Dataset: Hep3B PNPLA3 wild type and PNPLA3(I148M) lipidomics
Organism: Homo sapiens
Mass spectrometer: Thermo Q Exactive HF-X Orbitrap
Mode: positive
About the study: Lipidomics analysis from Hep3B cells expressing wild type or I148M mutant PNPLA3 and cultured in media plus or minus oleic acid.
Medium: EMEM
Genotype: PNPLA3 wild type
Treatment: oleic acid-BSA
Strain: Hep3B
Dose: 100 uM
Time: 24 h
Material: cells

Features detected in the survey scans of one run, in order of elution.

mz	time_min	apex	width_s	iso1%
956.8242	20.41	6.5e6	8	68
921.7295	20.41	4.3e6	5	93
667.6121	20.41	4.2e6	23	54
900.8819	20.41	3.7e6	5	-
942.8408	20.41	2.1e6	5	-
274.2735	20.41	2.1e6	22	-
1788.5247	20.41	1.6e6	5	131
901.2924	20.41	1.3e6	3	-
1451.0660	20.41	1.2e6	6	-
419.3151	20.41	1.0e6	5	-
1774.5787	20.43	4.3e6	10	-
990.8515	20.43	1.2e6	6	-
886.7842	20.44	7.4e6	5	60
1054.8786	20.44	6.3e6	5	102
1764.5177	20.44	2.2e6	7	-
1751.5091	20.44	2.1e6	7	-
1777.5273	20.44	1.7e6	6	-
600.4678	20.44	1.4e6	8	-
760.5825	20.44	1.0e6	8	-
944.8258	20.46	7.3e6	5	62
1719.5371	20.46	6.0e6	13	132
1739.5065	20.46	3.7e6	4	-
909.7301	20.46	3.4e6	5	-
222.1959	20.46	1.5e6	4	-
871.2570	20.46	1.2e6	4	-
863.8861	20.47	5.2e6	6	-
1713.4990	20.47	4.1e6	4	-
904.8307	20.47	3.6e6	3	-
1821.5810	20.47	2.0e6	5	108
663.4530	20.47	1.9e6	18	-
981.7877	20.47	1.6e6	5	-
215.9433	20.47	1.4e6	4	-
617.5495	20.47	1.3e6	5	-
215.9487	20.47	1.3e6	5	-
931.8473	20.47	1.2e6	4	-
883.7137	20.49	5.2e6	5	58
863.6899	20.49	4.5e6	4	-
863.8661	20.49	4.4e6	4	-
215.6922	20.49	1.8e6	5	-
215.6980	20.49	1.7e6	5	-
968.8826	20.49	1.1e6	8	-
1796.5728	20.50	3.0e6	5	-
1686.4772	20.50	2.1e6	5	123
1775.5790	20.50	2.1e6	7	-
1803.5442	20.50	1.4e6	8	-
955.7810	20.50	1.4e6	6	-
384.3256	20.50	1.2e6	16	-
991.8517	20.50	9.6e5	7	-
665.5971	20.52	3.9e6	23	-
893.8000	20.52	3.2e6	5	-
1776.5221	20.52	1.9e6	8	-
282.2785	20.52	1.3e6	8	-
931.7722	20.53	6.3e6	5	-
591.5312	20.53	3.7e6	9	39
815.7076	20.53	3.2e6	4	-
746.6597	20.53	2.8e6	13	-
614.4832	20.53	1.8e6	21	-
729.6559	20.53	1.6e6	17	-
1823.5971	20.55	4.4e6	10	112
684.6110	20.55	2.4e6	20	-
702.6503	20.55	1.9e6	22	-
683.6564	20.55	1.8e6	19	-
969.9625	20.56	5.4e6	5	-
987.8546	20.56	4.8e6	4	-
962.8253	20.56	4.3e6	5	-
970.9536	20.56	3.7e6	5	-
988.8719	20.56	3.6e6	3	-
1861.6163	20.56	3.2e6	8	161
244.7071	20.56	1.8e6	5	-
244.9581	20.56	1.5e6	4	-
1849.6142	20.58	3.4e6	5	126
1020.8916	20.58	3.2e6	5	96
985.8807	20.58	2.5e6	10	-
1019.8768	20.58	2.3e6	5	-
244.7145	20.58	1.6e6	4	-
570.4569	20.58	1.5e6	17	-
745.6558	20.59	4.7e6	19	-
666.6008	20.59	2.3e6	18	-
1919.6089	20.59	1.7e6	4	-
993.8610	20.59	1.5e6	4	-
703.6544	20.59	1.2e6	7	-
973.7619	20.61	7.0e6	3	72
653.5496	20.61	5.4e6	4	-
935.8039	20.61	5.0e6	4	75
683.6076	20.61	3.6e6	21	-
994.8764	20.61	3.3e6	4	-
944.2982	20.61	3.0e6	4	-
961.4817	20.61	3.0e6	4	-
687.6296	20.61	3.0e6	13	-
699.6027	20.61	2.9e6	23	-
962.5013	20.61	2.0e6	4	-
238.2034	20.61	1.8e6	8	-
724.6037	20.61	1.7e6	5	-
948.7474	20.61	1.6e6	8	-
931.7726	20.62	5.6e6	4	-
1863.6244	20.62	4.7e6	8	86
966.8473	20.64	3.1e6	4	-
925.7506	20.64	1.8e6	5	-
824.7681	20.65	5.9e6	4	-
944.8569	20.65	4.7e6	4	-
